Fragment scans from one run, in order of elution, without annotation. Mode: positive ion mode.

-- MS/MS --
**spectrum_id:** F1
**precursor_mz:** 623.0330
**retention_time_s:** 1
* 540.008 100
* 623.032 96
* 477.990 43
* 558.017 36
* 393.970 26
* 475.993 22
* 455.987 20
* 415.971 17
* 413.976 16
* 541.010 15
* 331.953 14
* 351.958 10
* 289.944 8
* 269.936 7
* 287.946 7
* 329.959 6
* 457.985 5
* 395.967 5

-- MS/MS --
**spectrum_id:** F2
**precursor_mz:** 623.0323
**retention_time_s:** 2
* 540.005 100
* 623.029 91
* 477.989 42
* 558.016 32
* 475.994 25
* 393.971 23
* 455.987 17
* 415.972 16
* 413.976 14
* 331.952 11
* 541.009 11
* 351.959 9
* 289.943 8
* 457.987 7
* 395.969 7
* 353.955 6
* 125.993 5
* 204.974 5

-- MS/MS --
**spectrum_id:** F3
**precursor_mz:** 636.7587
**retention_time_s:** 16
* 636.759 100
* 361.970 32
* 486.867 19
* 455.823 15
* 456.822 13
* 360.968 10
* 487.863 10
* 302.935 10
* 468.851 9
* 469.852 8
* 362.957 8
* 446.864 8
* 210.040 8
* 189.072 5
* 407.837 5
* 290.932 4
* 301.927 4
* 289.930 4

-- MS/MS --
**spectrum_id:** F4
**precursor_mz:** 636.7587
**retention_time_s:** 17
* 361.969 100
* 636.761 99
* 360.964 40
* 455.823 32
* 362.969 31
* 487.869 28
* 469.857 27
* 456.830 26
* 468.856 25
* 302.935 21
* 486.868 19
* 446.857 18
* 210.034 18
* 290.935 15
* 301.932 15
* 488.873 12
* 209.033 12
* 445.857 11

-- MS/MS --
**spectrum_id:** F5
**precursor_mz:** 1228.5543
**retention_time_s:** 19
* 360.967 100
* 486.866 74
* 614.777 55
* 583.734 50
* 487.872 48
* 632.787 42
* 455.820 18
* 361.969 14
* 196.119 12
* 615.777 9
* 445.868 9
* 468.857 8
* 488.874 7
* 584.740 7
* 289.930 6
* 633.795 6
* 488.823 6
* 290.935 5

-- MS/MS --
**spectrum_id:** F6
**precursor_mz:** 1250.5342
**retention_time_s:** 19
* 636.758 100
* 637.768 15
* 196.117 11
* 614.778 3

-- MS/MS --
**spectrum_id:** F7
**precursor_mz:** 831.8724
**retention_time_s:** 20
* 636.759 100
* 218.100 90
* 637.765 12
* 196.117 10
* 486.856 9
* 360.964 9
* 636.634 6
* 219.093 5
* 201.051 4
* 638.758 4
* 219.067 4
* 455.826 4
* 583.730 3
* 487.867 3
* 361.972 3
* 614.783 3
* 218.037 3
* 488.880 2

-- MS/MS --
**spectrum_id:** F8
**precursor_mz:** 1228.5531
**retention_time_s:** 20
* 360.966 100
* 486.866 82
* 614.779 49
* 583.735 48
* 487.871 45
* 632.791 32
* 196.117 20
* 455.822 17
* 361.972 16
* 615.777 8
* 488.862 7
* 633.788 7
* 468.856 6
* 486.783 5
* 488.831 5
* 445.855 5
* 614.654 4
* 305.925 4

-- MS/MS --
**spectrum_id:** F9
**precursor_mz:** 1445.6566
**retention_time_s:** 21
* 636.761 100
* 218.100 30
* 196.117 25
* 637.762 13
* 197.121 4
* 614.772 4
* 632.780 3
* 638.773 3
* 201.050 2
* 219.093 2

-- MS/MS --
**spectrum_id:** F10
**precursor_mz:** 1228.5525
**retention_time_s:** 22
* 360.967 100
* 486.863 77
* 614.778 60
* 583.734 48
* 487.872 44
* 632.786 39
* 455.823 18
* 361.971 13
* 468.856 9
* 445.863 7
* 615.776 7
* 488.875 6
* 633.794 6
* 584.739 6
* 456.828 5
* 290.940 5
* 289.930 4
* 305.927 4

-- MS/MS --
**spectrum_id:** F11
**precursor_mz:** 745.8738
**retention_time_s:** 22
* 132.101 100
* 360.967 48
* 486.859 21
* 455.828 11
* 583.741 9
* 468.861 8
* 133.106 6
* 445.860 6
* 614.773 6
* 361.978 5
* 487.872 5
* 583.699 5
* 608.731 4
* 289.933 4
* 486.793 3
* 134.047 3
* 421.233 3
* 301.927 3

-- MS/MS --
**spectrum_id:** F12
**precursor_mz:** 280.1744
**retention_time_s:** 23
* 149.023 100
* 262.169 21
* 128.107 16
* 116.105 9
* 263.171 8
* 114.092 8
* 149.961 6
* 98.100 6
* 129.110 6
* 150.028 6
* 150.008 6
* 230.141 5

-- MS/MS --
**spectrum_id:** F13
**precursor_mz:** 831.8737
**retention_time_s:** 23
* 636.759 100
* 360.967 62
* 218.102 44
* 486.863 39
* 201.057 26
* 219.062 22
* 583.708 20
* 583.754 19
* 487.879 18
* 158.047 17
* 614.775 17
* 637.768 13
* 632.792 11
* 455.831 11
* 361.970 11
* 196.122 10
* 305.924 10
* 468.850 10

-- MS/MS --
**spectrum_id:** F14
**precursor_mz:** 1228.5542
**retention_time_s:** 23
* 360.967 100
* 486.864 76
* 614.777 57
* 583.735 51
* 487.871 48
* 632.787 44
* 455.821 18
* 361.971 14
* 468.855 8
* 445.861 8
* 615.782 7
* 488.874 7
* 456.832 6
* 633.791 6
* 584.736 6
* 488.824 5
* 290.940 5
* 305.923 4

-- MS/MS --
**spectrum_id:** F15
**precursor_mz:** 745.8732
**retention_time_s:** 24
* 132.102 100
* 360.971 45
* 486.860 24
* 455.813 11
* 583.736 9
* 468.850 9
* 361.969 9
* 487.859 8
* 614.774 7
* 133.101 6
* 445.861 6
* 486.806 5
* 289.927 5
* 196.117 5
* 290.941 4
* 428.830 4
* 488.873 3
* 456.822 3

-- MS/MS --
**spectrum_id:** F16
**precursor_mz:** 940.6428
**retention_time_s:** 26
* 633.753 100
* 486.869 53
* 152.071 29
* 468.859 25
* 634.251 23
* 360.971 22
* 534.862 22
* 636.766 19
* 632.795 16
* 487.874 15
* 596.766 11
* 614.758 11
* 644.744 10
* 486.806 9
* 583.687 8
* 196.109 8
* 327.083 8
* 636.719 8

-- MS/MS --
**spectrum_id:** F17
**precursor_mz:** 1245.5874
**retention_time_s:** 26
* 636.759 100
* 614.778 72
* 632.785 67
* 360.968 31
* 486.865 30
* 583.734 28
* 487.871 24
* 633.760 24
* 615.779 9
* 455.818 6
* 631.800 4
* 584.730 4
* 290.940 4
* 361.969 4
* 637.758 3
* 634.246 3
* 445.867 3
* 488.877 3

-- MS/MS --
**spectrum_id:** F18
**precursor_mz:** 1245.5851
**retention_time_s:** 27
* 636.758 100
* 614.778 70
* 632.787 66
* 486.865 41
* 360.967 35
* 487.870 31
* 583.735 29
* 633.753 25
* 615.781 11
* 455.826 5
* 631.801 5
* 637.747 5
* 361.969 4
* 488.880 3
* 634.248 3
* 584.739 3
* 445.857 3
* 655.805 2

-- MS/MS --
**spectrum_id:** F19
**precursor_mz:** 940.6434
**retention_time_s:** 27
* 633.746 100
* 486.869 37
* 634.254 23
* 360.961 17
* 614.778 16
* 632.793 14
* 583.729 14
* 534.851 13
* 152.067 12
* 487.873 10
* 327.075 10
* 468.856 10
* 634.720 9
* 562.852 8
* 634.765 7
* 644.769 7
* 455.820 7
* 328.100 7

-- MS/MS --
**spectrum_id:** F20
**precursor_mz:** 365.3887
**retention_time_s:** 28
* 166.866 100
* 199.958 21
* 189.067 21
* 326.865 17
* 253.903 12
* 184.877 12
* 187.053 11
* 340.935 10
* 225.972 10
* 212.975 10
* 235.978 10
* 217.975 9
* 264.173 9
* 205.061 9
* 226.976 8
* 362.891 8
* 188.056 8
* 301.932 7

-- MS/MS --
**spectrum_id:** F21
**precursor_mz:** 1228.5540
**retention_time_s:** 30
* 360.967 100
* 614.776 83
* 486.864 78
* 583.735 59
* 487.871 52
* 632.788 46
* 455.822 18
* 361.971 13
* 615.780 11
* 445.860 8
* 468.854 8
* 488.871 7
* 633.792 7
* 584.738 6
* 456.829 6
* 290.937 4
* 428.834 4
* 596.767 4

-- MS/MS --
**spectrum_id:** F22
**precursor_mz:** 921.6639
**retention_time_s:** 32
* 360.966 100
* 486.864 66
* 614.777 55
* 632.790 51
* 583.734 45
* 487.872 43
* 455.817 18
* 361.970 14
* 445.863 11
* 468.855 9
* 615.782 8
* 584.739 6
* 633.787 6
* 305.925 5
* 488.873 5
* 289.928 5
* 456.828 5
* 428.833 4

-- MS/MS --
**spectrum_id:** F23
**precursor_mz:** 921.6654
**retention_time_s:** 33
* 360.968 100
* 486.865 67
* 614.776 51
* 632.788 44
* 487.871 41
* 583.734 41
* 455.818 18
* 361.970 15
* 468.851 9
* 445.861 9
* 615.777 6
* 488.878 6
* 633.787 5
* 456.828 5
* 584.733 4
* 305.928 4
* 428.828 4
* 289.933 4

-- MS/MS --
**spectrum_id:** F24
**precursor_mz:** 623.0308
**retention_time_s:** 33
* 623.032 100
* 540.005 99
* 477.988 38
* 558.015 29
* 475.994 21
* 393.971 19
* 455.987 18
* 541.008 13
* 415.972 12
* 413.977 11
* 331.951 11
* 351.957 8
* 289.942 7
* 395.965 5
* 457.991 5
* 478.980 5
* 269.938 5
* 353.949 4

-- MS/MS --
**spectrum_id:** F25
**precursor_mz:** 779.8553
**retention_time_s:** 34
* 166.086 100
* 120.081 93
* 121.081 15
* 360.967 10
* 131.053 7
* 149.060 7
* 167.087 7
* 455.823 6
* 487.863 6
* 486.868 5
* 167.063 4
* 361.969 3
* 583.731 3
* 107.047 3

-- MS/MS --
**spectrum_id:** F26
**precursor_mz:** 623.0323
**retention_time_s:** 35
* 540.006 100
* 623.033 90
* 477.989 37
* 558.019 34
* 475.995 23
* 393.971 23
* 455.987 19
* 541.010 17
* 413.978 17
* 415.974 15
* 331.956 12
* 351.962 9
* 289.942 8
* 373.968 7
* 559.025 6
* 478.989 6
* 287.948 6
* 457.983 6

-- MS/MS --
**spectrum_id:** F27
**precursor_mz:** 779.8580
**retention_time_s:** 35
* 120.081 100
* 166.086 97
* 360.970 20
* 167.093 13
* 486.875 6
* 121.077 6
* 103.054 5
* 361.970 5
* 131.049 5
* 445.858 4
* 455.813 4
* 456.827 3
* 487.866 3
* 209.024 3
* 468.825 3
* 168.085 3
* 468.787 3
* 105.068 2

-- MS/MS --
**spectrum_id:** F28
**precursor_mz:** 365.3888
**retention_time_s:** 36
* 166.867 100
* 187.050 24
* 189.066 24
* 199.962 16
* 326.862 14
* 285.933 12
* 235.978 11
* 301.924 11
* 226.976 11
* 238.907 9
* 257.945 9
* 184.880 8
* 198.950 7
* 176.954 7
* 207.072 7
* 251.070 6
* 140.022 6
* 176.031 6

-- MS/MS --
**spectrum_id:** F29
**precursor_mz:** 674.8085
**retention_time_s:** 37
* 360.966 100
* 486.866 31
* 455.817 27
* 468.849 25
* 445.860 19
* 583.732 11
* 301.929 11
* 614.775 9
* 318.959 9
* 428.830 8
* 487.874 8
* 209.034 8
* 290.942 7
* 456.835 7
* 314.962 7
* 319.932 7
* 305.933 7
* 233.060 6

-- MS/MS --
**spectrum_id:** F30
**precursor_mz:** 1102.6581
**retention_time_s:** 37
* 360.966 100
* 361.973 13
* 488.876 12
* 486.843 12
* 196.115 12
* 614.782 11
* 487.874 11
* 235.072 9
* 614.743 8
* 583.748 8
* 583.716 7
* 506.892 7
* 457.827 7
* 445.857 5
* 319.958 5
* 632.784 5
* 342.938 4
* 362.964 4

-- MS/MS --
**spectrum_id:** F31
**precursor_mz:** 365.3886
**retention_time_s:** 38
* 166.866 100
* 326.870 19
* 187.050 15
* 205.062 12
* 199.958 12
* 226.975 11
* 189.066 8
* 202.892 7
* 358.940 7
* 184.879 6
* 348.200 6
* 200.168 6
* 314.959 5
* 235.982 5
* 178.063 5
* 223.886 5
* 277.917 5
* 311.200 5

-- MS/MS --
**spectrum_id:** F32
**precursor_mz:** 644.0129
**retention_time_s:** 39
* 360.969 100
* 455.830 38
* 486.862 34
* 468.851 25
* 314.965 18
* 445.861 17
* 209.019 16
* 209.036 15
* 289.927 14
* 301.928 14
* 583.720 13
* 428.839 13
* 303.942 10
* 456.823 10
* 487.864 9
* 318.942 9
* 302.940 9
* 358.951 8

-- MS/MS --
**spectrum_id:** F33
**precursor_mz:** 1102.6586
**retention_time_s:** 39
* 360.965 100
* 488.884 27
* 486.866 25
* 361.973 22
* 235.072 20
* 196.117 17
* 487.862 15
* 455.823 15
* 614.771 14
* 583.739 12
* 506.896 11
* 583.695 9
* 445.857 8
* 457.839 8
* 290.934 8
* 632.781 7
* 489.854 7
* 342.951 5

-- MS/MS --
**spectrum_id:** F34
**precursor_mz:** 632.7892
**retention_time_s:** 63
* 360.968 100
* 455.820 28
* 486.872 27
* 361.970 26
* 445.852 25
* 468.844 16
* 318.963 13
* 301.926 11
* 301.893 10
* 209.040 9
* 302.935 8
* 583.727 7
* 272.929 7
* 428.813 7
* 177.041 7
* 388.832 7
* 209.023 6
* 151.033 6

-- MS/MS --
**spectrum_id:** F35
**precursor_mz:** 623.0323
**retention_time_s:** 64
* 540.005 100
* 623.032 89
* 477.988 39
* 558.017 34
* 475.994 25
* 393.969 25
* 455.987 22
* 413.977 17
* 415.969 14
* 541.005 14
* 331.951 14
* 289.944 9
* 351.960 8
* 291.938 7
* 457.985 7
* 353.955 6
* 478.991 5
* 125.990 5

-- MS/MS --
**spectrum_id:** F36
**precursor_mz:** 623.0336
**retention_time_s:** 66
* 540.005 100
* 623.031 83
* 477.988 39
* 558.016 34
* 475.993 26
* 393.969 23
* 455.986 22
* 413.977 18
* 415.972 14
* 331.954 12
* 541.008 11
* 351.959 9
* 289.943 9
* 457.984 8
* 290.930 6
* 287.945 5
* 291.939 5
* 353.957 5

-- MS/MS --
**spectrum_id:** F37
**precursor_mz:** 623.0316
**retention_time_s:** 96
* 540.005 100
* 623.032 89
* 477.988 42
* 558.015 34
* 393.971 24
* 475.993 24
* 455.989 20
* 415.972 15
* 413.975 14
* 541.010 14
* 331.952 12
* 351.959 11
* 457.982 8
* 289.941 7
* 333.950 6
* 478.982 5
* 287.946 5
* 559.021 5

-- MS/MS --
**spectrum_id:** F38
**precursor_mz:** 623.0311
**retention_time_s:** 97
* 623.031 100
* 540.006 99
* 477.988 40
* 558.017 34
* 475.995 24
* 393.970 23
* 455.986 20
* 413.977 15
* 415.973 14
* 541.007 13
* 331.952 12
* 351.958 11
* 478.988 7
* 289.945 7
* 353.958 6
* 457.983 6
* 287.947 6
* 311.949 5

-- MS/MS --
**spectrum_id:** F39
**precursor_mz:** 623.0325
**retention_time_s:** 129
* 540.006 100
* 623.031 88
* 477.990 35
* 558.019 31
* 475.995 26
* 393.971 26
* 455.987 21
* 413.977 17
* 415.973 16
* 331.955 14
* 541.007 12
* 351.959 8
* 289.942 6
* 125.991 6
* 290.925 5
* 478.983 5
* 457.980 5
* 373.962 5

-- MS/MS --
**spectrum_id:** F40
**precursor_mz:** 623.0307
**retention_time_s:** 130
* 540.007 100
* 623.030 82
* 477.989 42
* 558.019 33
* 393.967 24
* 475.993 20
* 455.987 20
* 415.972 16
* 413.977 14
* 331.951 12
* 351.958 10
* 541.012 10
* 289.944 8
* 457.985 6
* 395.967 5
* 269.937 5
* 333.949 5
* 353.956 5

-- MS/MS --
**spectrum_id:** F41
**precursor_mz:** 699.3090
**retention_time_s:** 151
* 421.229 100
* 146.979 21
* 321.138 20
* 422.242 12
* 203.039 11
* 423.246 8
* 221.057 8
* 422.197 8
* 322.150 7
* 549.206 6
* 468.853 6
* 421.126 6
* 360.958 6
* 314.943 5
* 322.121 5
* 322.067 5
* 298.991 5
* 301.079 5

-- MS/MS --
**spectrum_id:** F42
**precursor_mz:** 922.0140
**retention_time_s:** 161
* 922.015 100
* 301.072 38
* 302.074 6
* 301.141 5
* 789.979 3
* 677.937 2
* 454.943 2
* 644.008 2
* 303.078 2
* 307.085 2
* 226.019 2
* 696.307 1
* 709.413 1
* 422.911 1
* 840.385 1
* 645.031 1
* 789.921 1
* 745.035 1

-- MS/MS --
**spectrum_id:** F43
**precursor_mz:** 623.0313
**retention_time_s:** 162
* 540.006 100
* 623.032 95
* 477.989 41
* 558.015 32
* 393.967 24
* 475.995 23
* 455.985 20
* 413.975 17
* 415.971 14
* 541.012 13
* 331.953 12
* 351.960 11
* 457.985 7
* 289.942 7
* 478.988 6
* 291.939 6
* 290.926 6
* 353.952 5

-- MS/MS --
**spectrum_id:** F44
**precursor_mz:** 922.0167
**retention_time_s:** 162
* 922.018 100
* 301.076 14
* 302.070 4
* 301.133 4
* 301.034 3
* 789.994 3
* 644.026 2
* 302.152 2
* 790.991 1
* 421.243 1
* 643.981 1
* 677.978 1
* 920.465 1
* 657.981 1
* 453.001 1

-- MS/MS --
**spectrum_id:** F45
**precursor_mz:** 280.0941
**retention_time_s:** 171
* 149.021 100
* 204.044 24
* 124.088 19
* 213.110 15
* 156.009 13
* 150.025 9
* 167.020 6
* 121.030 5
* 109.104 4
* 219.063 4
* 173.122 4
* 110.068 4
* 191.042 3
* 95.056 3
* 96.080 3
* 193.080 3

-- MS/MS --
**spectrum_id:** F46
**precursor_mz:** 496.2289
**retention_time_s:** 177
* 196.116 100
* 283.107 56
* 255.117 49
* 241.096 28
* 178.103 27
* 256.101 25
* 284.100 13
* 179.108 9
* 257.105 9
* 301.129 8
* 213.098 7
* 164.055 7
* 242.092 7
* 268.084 6
* 314.145 6
* 226.068 6
* 238.086 6
* 285.102 6

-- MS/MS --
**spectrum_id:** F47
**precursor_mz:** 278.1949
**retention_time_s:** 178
* 149.022 100
* 109.052 31
* 278.196 13
* 204.042 12
* 150.023 12
* 109.036 10
* 110.056 7
* 219.054 7
* 213.112 6
* 121.008 6
* 117.069 6
* 121.033 5
* 178.103 5
* 124.083 5
* 227.057 5
* 221.075 5
* 177.090 4
* 108.041 4

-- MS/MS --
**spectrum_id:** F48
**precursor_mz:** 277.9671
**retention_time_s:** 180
* 149.023 100
* 109.050 29
* 219.054 16
* 178.108 13
* 124.087 12
* 150.029 12
* 151.063 12
* 151.032 7
* 204.033 6
* 123.119 5
* 179.108 5
* 167.036 4
* 108.032 4
* 152.947 4
* 164.979 4
* 131.005 4
* 246.940 4
* 140.021 4

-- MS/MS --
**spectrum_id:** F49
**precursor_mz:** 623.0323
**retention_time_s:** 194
* 540.006 100
* 623.032 95
* 477.990 36
* 558.017 36
* 393.970 25
* 475.996 24
* 455.986 20
* 413.976 19
* 415.974 17
* 541.010 12
* 331.955 11
* 351.962 9
* 289.945 9
* 457.982 6
* 291.935 6
* 290.926 5
* 353.954 5
* 125.990 5

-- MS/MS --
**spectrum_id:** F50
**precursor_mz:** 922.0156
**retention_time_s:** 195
* 922.014 100
* 301.139 4
* 790.002 3
* 677.967 3
* 421.232 2
* 294.931 1
* 644.029 1
* 302.139 1
* 729.996 1
* 616.603 1
* 907.318 1
* 297.175 1
* 791.010 1
* 789.905 1

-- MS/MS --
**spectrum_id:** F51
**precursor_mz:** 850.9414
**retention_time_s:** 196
* 196.117 100
* 850.937 77
* 178.107 66
* 357.990 37
* 160.098 23
* 398.862 20
* 832.936 19
* 384.009 15
* 442.887 14
* 339.983 10
* 402.018 10
* 525.771 9
* 197.120 7
* 358.996 7
* 179.108 6
* 424.873 6
* 611.807 5
* 142.085 5

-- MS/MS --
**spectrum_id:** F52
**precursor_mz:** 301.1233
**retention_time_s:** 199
* 241.096 100
* 256.099 61
* 226.072 40
* 255.121 40
* 240.094 37
* 213.098 36
* 227.117 23
* 211.077 21
* 184.102 18
* 225.065 17
* 228.095 16
* 198.072 14
* 214.103 14
* 212.099 13
* 200.107 12
* 162.051 12
* 186.085 11
* 242.103 11

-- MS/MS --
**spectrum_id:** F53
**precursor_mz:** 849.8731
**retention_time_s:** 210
* 357.994 100
* 398.864 49
* 442.887 38
* 339.983 28
* 611.804 28
* 384.008 26
* 525.758 18
* 358.997 14
* 424.876 13
* 402.012 10
* 556.877 9
* 358.963 9
* 600.909 8
* 574.897 8
* 399.868 8
* 141.018 7
* 271.962 6
* 655.813 6

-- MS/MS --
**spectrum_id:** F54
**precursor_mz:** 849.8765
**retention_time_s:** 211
* 357.991 100
* 398.860 45
* 442.887 23
* 339.984 20
* 384.005 19
* 359.001 17
* 611.804 16
* 525.768 15
* 402.019 11
* 399.869 9
* 556.894 9
* 424.880 7
* 574.893 7
* 484.898 7
* 358.874 6
* 600.911 6
* 655.831 6
* 315.979 6

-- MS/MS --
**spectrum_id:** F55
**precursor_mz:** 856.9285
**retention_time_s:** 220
* 856.931 100
* 679.823 32
* 218.098 13
* 200.093 10
* 178.105 9
* 812.904 8
* 679.707 8
* 680.805 7
* 453.081 6
* 617.826 5
* 239.068 5
* 163.075 5
* 268.120 5
* 160.097 5
* 729.958 5
* 627.025 5
* 298.690 5
* 414.698 5

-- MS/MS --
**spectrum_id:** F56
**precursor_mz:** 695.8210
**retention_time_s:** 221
* 695.819 100
* 633.833 28
* 421.233 27
* 649.803 19
* 479.899 12
* 693.800 11
* 321.146 8
* 622.003 8
* 422.212 8
* 421.189 7
* 634.788 6
* 667.338 6
* 650.807 6
* 301.105 6
* 190.094 5
* 318.125 5
* 204.091 5
* 399.851 5

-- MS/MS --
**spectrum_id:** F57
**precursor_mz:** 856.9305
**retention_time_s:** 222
* 856.931 100
* 679.834 31
* 635.793 9
* 635.755 9
* 200.084 6
* 245.173 6
* 825.869 6
* 222.137 6
* 205.149 5
* 253.025 5
* 656.306 5
* 135.002 5
* 431.210 5
* 515.838 5
* 196.080 5
* 221.024 5
* 262.112 5
* 317.107 5

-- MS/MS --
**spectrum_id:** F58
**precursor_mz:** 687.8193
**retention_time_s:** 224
* 398.860 100
* 353.963 80
* 397.986 46
* 371.974 38
* 525.770 32
* 607.780 25
* 438.854 23
* 424.874 20
* 442.886 20
* 351.985 16
* 271.956 16
* 315.983 15
* 325.975 13
* 399.871 13
* 379.979 12
* 415.998 12
* 399.848 10
* 189.079 9

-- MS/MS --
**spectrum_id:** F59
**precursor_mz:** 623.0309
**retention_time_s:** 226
* 540.006 100
* 623.032 86
* 477.989 40
* 558.018 37
* 393.970 26
* 475.996 25
* 455.988 20
* 413.977 18
* 415.970 17
* 331.956 15
* 541.008 12
* 351.958 9
* 289.944 8
* 291.940 6
* 373.963 6
* 457.983 6
* 329.957 6
* 478.986 5

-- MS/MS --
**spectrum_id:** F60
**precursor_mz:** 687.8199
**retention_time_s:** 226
* 398.860 100
* 357.991 93
* 525.769 38
* 353.960 34
* 442.890 27
* 339.984 27
* 611.805 20
* 371.969 18
* 402.021 17
* 315.985 15
* 438.857 15
* 424.874 12
* 358.992 12
* 384.005 11
* 271.955 10
* 397.983 10
* 399.873 10
* 325.970 9

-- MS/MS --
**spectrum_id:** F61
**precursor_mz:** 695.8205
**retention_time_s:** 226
* 695.821 100
* 633.825 30
* 649.827 17
* 634.828 5
* 630.802 4
* 357.988 4
* 398.860 4
* 166.864 3
* 651.800 3
* 650.825 3
* 479.900 3
* 359.005 3
* 483.914 2
* 677.825 2
* 313.976 2
* 575.819 2
* 360.009 2
* 524.895 2

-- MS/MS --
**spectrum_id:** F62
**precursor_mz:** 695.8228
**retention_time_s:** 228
* 695.823 100
* 633.823 42
* 649.829 22
* 166.869 8
* 650.832 6
* 479.895 5
* 634.830 5
* 360.000 5
* 398.861 5
* 358.989 4
* 651.785 4
* 357.985 4
* 340.016 4
* 630.798 4
* 677.809 4
* 465.896 3
* 633.687 3
* 421.215 3

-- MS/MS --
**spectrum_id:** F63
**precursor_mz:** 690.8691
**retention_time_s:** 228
* 357.993 100
* 398.860 56
* 525.762 33
* 339.984 28
* 442.887 27
* 384.009 18
* 358.997 18
* 611.789 15
* 402.019 15
* 424.877 11
* 315.976 9
* 399.857 7
* 655.822 6
* 358.865 6
* 443.896 6
* 313.970 6
* 420.028 5
* 365.997 5

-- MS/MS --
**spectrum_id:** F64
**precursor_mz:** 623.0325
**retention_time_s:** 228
* 540.005 100
* 623.033 96
* 477.989 46
* 558.015 32
* 475.994 26
* 393.970 23
* 455.987 21
* 413.976 16
* 415.973 13
* 541.011 13
* 331.954 11
* 351.963 10
* 353.954 8
* 289.946 8
* 457.987 6
* 478.995 6
* 416.961 6
* 395.958 5

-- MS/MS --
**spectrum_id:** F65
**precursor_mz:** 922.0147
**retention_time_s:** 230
* 922.014 100
* 677.994 3
* 301.140 3
* 789.923 2
* 789.986 2
* 644.032 2
* 791.283 1
* 169.130 1
* 293.118 1
* 790.983 1
* 412.315 1
* 426.893 1
* 233.139 1
* 904.655 1
* 335.242 1
* 154.054 1
* 622.016 1
* 137.071 1

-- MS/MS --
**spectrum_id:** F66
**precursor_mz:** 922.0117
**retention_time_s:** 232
* 922.016 100
* 421.227 5
* 301.128 4
* 789.967 4
* 302.146 2
* 790.997 2
* 695.847 2
* 614.181 2
* 677.986 2
* 560.257 1
* 296.151 1
* 277.916 1
* 554.240 1
* 348.152 1
* 693.818 1
* 858.761 1
* 322.142 1
* 682.218 1

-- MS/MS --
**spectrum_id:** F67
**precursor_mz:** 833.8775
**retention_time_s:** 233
* 386.024 100
* 426.893 23
* 387.028 18
* 368.014 16
* 602.926 7
* 318.000 7
* 341.997 5
* 398.857 5
* 427.895 3
* 369.020 2
* 512.930 2
* 178.110 2

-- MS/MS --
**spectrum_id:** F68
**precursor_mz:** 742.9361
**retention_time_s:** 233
* 341.995 100
* 639.833 99
* 386.027 84
* 398.864 59
* 742.943 30
* 343.004 18
* 640.837 17
* 387.021 14
* 341.958 14
* 421.229 11
* 442.888 10
* 512.926 8
* 294.091 7
* 399.876 7
* 196.124 6
* 296.081 5
* 442.155 5
* 398.776 5

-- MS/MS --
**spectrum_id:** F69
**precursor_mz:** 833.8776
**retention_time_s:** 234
* 386.024 100
* 426.892 24
* 387.026 19
* 368.012 18
* 317.999 6
* 342.000 6
* 398.863 6
* 602.926 5
* 427.897 4
* 369.016 3
* 444.904 2
* 512.926 2

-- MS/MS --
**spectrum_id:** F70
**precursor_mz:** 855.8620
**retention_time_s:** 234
* 679.828 100
* 855.861 76
* 837.842 18
* 680.824 14
* 775.854 11
* 386.014 8
* 809.854 8
* 661.813 7
* 387.032 6
* 776.860 5
* 795.860 5
* 838.861 5
* 838.802 4
* 385.982 4
* 317.985 4
* 426.898 4
* 853.863 4
* 679.682 4

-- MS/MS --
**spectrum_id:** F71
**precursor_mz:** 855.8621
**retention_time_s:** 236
* 679.831 100
* 855.858 98
* 680.828 21
* 775.860 19
* 661.819 19
* 837.827 18
* 386.028 17
* 721.847 13
* 853.853 11
* 679.695 9
* 776.862 9
* 519.882 8
* 837.909 8
* 838.855 8
* 181.104 7
* 757.838 7
* 427.903 7
* 755.826 7

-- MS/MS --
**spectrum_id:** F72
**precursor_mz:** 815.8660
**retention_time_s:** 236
* 370.028 100
* 426.893 39
* 178.108 36
* 160.096 18
* 342.032 18
* 196.116 12
* 421.225 11
* 371.037 10
* 800.941 9
* 386.024 8
* 371.014 8
* 384.012 7
* 427.889 7
* 398.866 6
* 368.010 5
* 800.892 5
* 142.091 4
* 271.997 4

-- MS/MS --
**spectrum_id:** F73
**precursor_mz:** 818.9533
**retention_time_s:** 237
* 370.029 100
* 818.950 46
* 426.892 41
* 178.106 37
* 160.096 18
* 371.029 17
* 386.024 14
* 342.031 12
* 800.939 11
* 342.003 10
* 398.864 9
* 196.118 8
* 421.232 8
* 142.086 6
* 427.889 6
* 368.004 4
* 179.108 3
* 271.994 3

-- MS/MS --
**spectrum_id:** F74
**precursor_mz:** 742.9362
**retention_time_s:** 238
* 341.997 100
* 639.837 80
* 386.024 62
* 398.866 44
* 742.928 25
* 343.004 22
* 426.901 17
* 294.092 15
* 511.922 14
* 512.921 14
* 442.892 12
* 430.056 12
* 399.863 11
* 683.856 11
* 315.979 11
* 640.822 11
* 441.881 10
* 421.231 9

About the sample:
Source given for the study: animalia
Acquired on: maXis
Preparation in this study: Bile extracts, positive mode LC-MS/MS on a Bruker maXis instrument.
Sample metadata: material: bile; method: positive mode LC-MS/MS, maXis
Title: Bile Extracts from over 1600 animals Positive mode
